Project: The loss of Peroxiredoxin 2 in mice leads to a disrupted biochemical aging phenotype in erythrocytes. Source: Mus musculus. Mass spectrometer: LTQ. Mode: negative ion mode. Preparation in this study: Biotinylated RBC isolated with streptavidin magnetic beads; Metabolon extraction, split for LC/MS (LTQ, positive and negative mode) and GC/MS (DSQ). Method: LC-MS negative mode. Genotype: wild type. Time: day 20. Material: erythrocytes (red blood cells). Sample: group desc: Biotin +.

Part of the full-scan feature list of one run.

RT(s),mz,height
32,530.8,3.0e4
32,364.8,2.4e4
33,265.0,3.4e5
33,339.0,1.3e5
33,132.1,7.2e4
33,604.8,1.5e4
34,450.8,2.2e4
34,191.1,1.5e4
34,185.0,1.4e5
34,167.0,2.2e4
34,370.9,1.5e4
35,338.1,1.5e4
36,283.0,2.9e4
36,488.2,2.4e4
36,362.8,2.4e4
36,354.1,2.3e4
36,284.9,1.8e4
36,259.1,9.3e4
36,143.0,9.3e4
36,169.1,8.4e4
36,356.9,4.9e4
36,454.7,4.0e4
36,326.9,2.0e4
36,552.6,1.9e4
36,130.1,1.6e4
37,195.0,2.6e5
37,292.9,1.2e5
37,390.7,8.3e4
37,229.0,4.8e4
37,488.6,4.3e4
37,171.1,3.1e4
37,364.7,3.0e4
37,267.0,2.5e4
37,424.7,2.0e4
37,586.5,1.8e4
37,506.1,2.7e4
38,708.8,7.8e4
38,146.1,3.2e4
38,565.1,3.0e4
38,806.7,2.3e4
38,347.1,2.2e4
38,133.1,1.9e5
38,611.2,1.7e5
38,207.0,3.1e4
38,197.1,1.6e4
39,197.8,3.3e4
39,302.9,3.0e4
39,182.0,2.2e4
39,294.9,1.5e4
39,462.4,5.4e4
39,460.5,4.1e4
39,513.3,2.6e4
39,141.1,2.5e4
39,329.1,1.9e4
39,195.8,7.9e4
39,193.8,5.5e4
39,515.4,3.9e4
39,517.3,2.6e4
39,291.2,1.5e4
40,99.2,1.8e5
40,201.0,2.2e4
40,140.2,1.5e4
40,633.2,7.3e4
40,202.9,4.8e4
40,215.0,3.7e4
40,252.7,2.8e4
40,177.1,2.5e4
40,193.0,2.4e4
40,155.0,2.2e4
40,216.9,2.2e4
40,109.1,1.8e4
41,305.1,1.4e5
41,119.1,1.2e5
41,125.1,6.7e4
41,250.8,6.1e4
41,306.1,5.5e4
41,671.2,4.4e4
41,396.6,3.5e4
41,346.9,3.5e4
41,655.3,3.3e4
41,340.7,3.3e4
41,490.8,3.2e4
41,610.6,3.1e4
41,412.5,2.8e4
41,550.5,2.6e4
41,127.1,2.5e4
41,630.8,2.5e4
41,442.6,2.4e4
41,400.7,2.4e4
41,459.6,2.4e4
41,408.7,2.4e4
41,592.5,2.3e4
41,487.8,2.3e4
41,474.5,2.3e4
41,566.2,2.3e4
41,506.0,2.2e4
41,508.7,2.2e4
41,467.3,2.1e4
41,584.4,2.1e4
41,740.4,2.0e4
41,427.8,2.0e4
41,693.1,1.9e4
41,484.7,1.9e4
41,586.9,1.9e4
41,320.8,1.9e4
41,484.1,1.8e4
41,392.8,1.8e4
41,370.5,1.8e4
41,514.3,1.8e4
41,439.9,1.7e4
41,225.0,1.7e4
41,414.6,1.7e4
41,240.9,1.6e4
41,599.2,1.6e4
41,147.1,1.5e4
41,446.6,1.5e4
41,743.1,1.5e4
41,723.4,1.5e4
41,145.0,5.0e5
41,244.8,1.7e5
41,228.8,1.7e5
41,328.6,1.0e5
41,135.1,1.0e5
41,266.7,8.9e4
41,344.6,8.5e4
41,366.6,8.1e4
41,350.7,6.6e4
41,129.1,5.5e4
41,434.5,5.0e4
41,450.5,5.0e4
41,472.6,4.6e4
41,404.7,4.1e4
41,388.6,4.0e4
41,488.6,3.9e4
41,456.7,3.9e4
41,534.5,3.8e4
41,334.7,3.8e4
41,282.7,3.5e4
41,173.0,3.5e4
41,632.8,3.1e4
41,604.4,3.0e4
41,500.6,2.9e4
41,360.6,2.9e4
41,492.6,2.9e4
41,428.5,2.8e4
41,458.6,2.8e4
41,540.7,2.8e4
41,572.1,2.7e4
41,480.7,2.7e4
41,654.6,2.7e4
41,504.8,2.6e4
41,631.6,2.6e4
41,382.7,2.6e4
41,650.4,2.6e4
41,520.5,2.5e4
41,416.9,2.5e4
41,482.6,2.5e4
41,626.6,2.5e4
41,556.4,2.4e4
41,656.3,2.4e4
41,532.7,2.4e4
41,430.6,2.4e4
41,621.4,2.3e4
41,635.6,2.3e4
41,523.9,2.2e4
41,555.4,2.2e4
41,461.7,2.2e4
41,535.5,2.1e4
41,667.3,2.1e4
41,686.9,2.1e4
41,518.5,2.1e4
41,839.3,2.0e4
41,429.7,2.0e4
41,705.7,2.0e4
41,546.1,2.0e4
41,681.1,2.0e4
41,700.7,2.0e4
41,642.4,2.0e4
41,519.6,1.9e4
41,447.5,1.9e4
41,576.7,1.8e4
41,527.4,1.8e4
41,636.8,1.8e4
41,580.1,1.8e4
41,530.9,1.8e4
41,627.5,1.7e4
41,596.5,1.7e4
41,657.5,1.7e4
41,543.6,1.7e4
41,522.5,1.7e4
41,471.8,1.7e4
41,622.5,1.6e4
41,384.7,1.6e4
41,585.5,1.6e4
41,525.0,1.5e4
41,766.1,1.5e4
41,558.3,1.5e4
41,479.8,1.5e4
41,614.7,1.5e4
41,531.9,1.5e4
